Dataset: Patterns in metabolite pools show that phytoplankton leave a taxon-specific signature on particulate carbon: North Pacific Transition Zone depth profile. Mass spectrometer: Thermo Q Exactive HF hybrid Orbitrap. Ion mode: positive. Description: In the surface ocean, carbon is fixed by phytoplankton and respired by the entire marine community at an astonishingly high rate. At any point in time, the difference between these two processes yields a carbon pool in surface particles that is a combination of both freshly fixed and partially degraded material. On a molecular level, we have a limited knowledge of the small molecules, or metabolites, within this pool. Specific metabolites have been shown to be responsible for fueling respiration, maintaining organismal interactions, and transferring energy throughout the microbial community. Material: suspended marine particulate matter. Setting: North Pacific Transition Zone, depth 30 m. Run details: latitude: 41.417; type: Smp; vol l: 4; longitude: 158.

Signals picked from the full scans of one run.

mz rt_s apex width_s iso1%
89.071 497 1.3e5 29 -
115.123 497 8.8e4 40 -
157.170 497 7.5e4 28 -
167.154 497 6.6e4 21 -
240.143 497 5.4e4 16 -
593.146 498 1.9e5 14 -
143.524 498 6.8e4 12 -
198.113 498 6.7e4 14 -
382.200 498 6.1e4 29 -
165.063 498 5.4e4 10 -
312.910 498 5.3e4 24 -
100.040 499 2.4e5 17 -
165.008 499 1.8e5 59 -
87.056 499 9.3e4 52 -
142.641 499 6.7e4 14 -
477.162 499 6.3e4 9 -
519.156 499 6.2e4 7 -
323.175 499 6.2e4 19 -
804.232 499 5.3e4 13 -
192.113 499 5.3e4 14 -
395.142 500 3.5e5 8 18
174.113 500 3.3e5 28 -
131.118 500 3.0e5 64 -
170.048 500 1.4e5 59 -
145.088 500 9.8e4 14 -
72.045 500 6.8e4 33 -
147.977 500 5.7e4 14 -
243.207 500 4.9e4 8 -
131.163 500 4.9e4 9 -
132.077 500 4.6e4 10 -
185.092 501 1.7e5 18 -
113.108 501 1.5e5 32 -
273.131 501 1.4e5 9 -
167.089 501 4.9e4 4 -
181.127 501 4.9e4 5 -
164.116 502 3.2e5 16 -
89.116 502 1.7e5 85 -
167.082 502 7.6e4 21 -
220.118 502 7.6e4 12 -
266.088 502 7.2e4 8 -
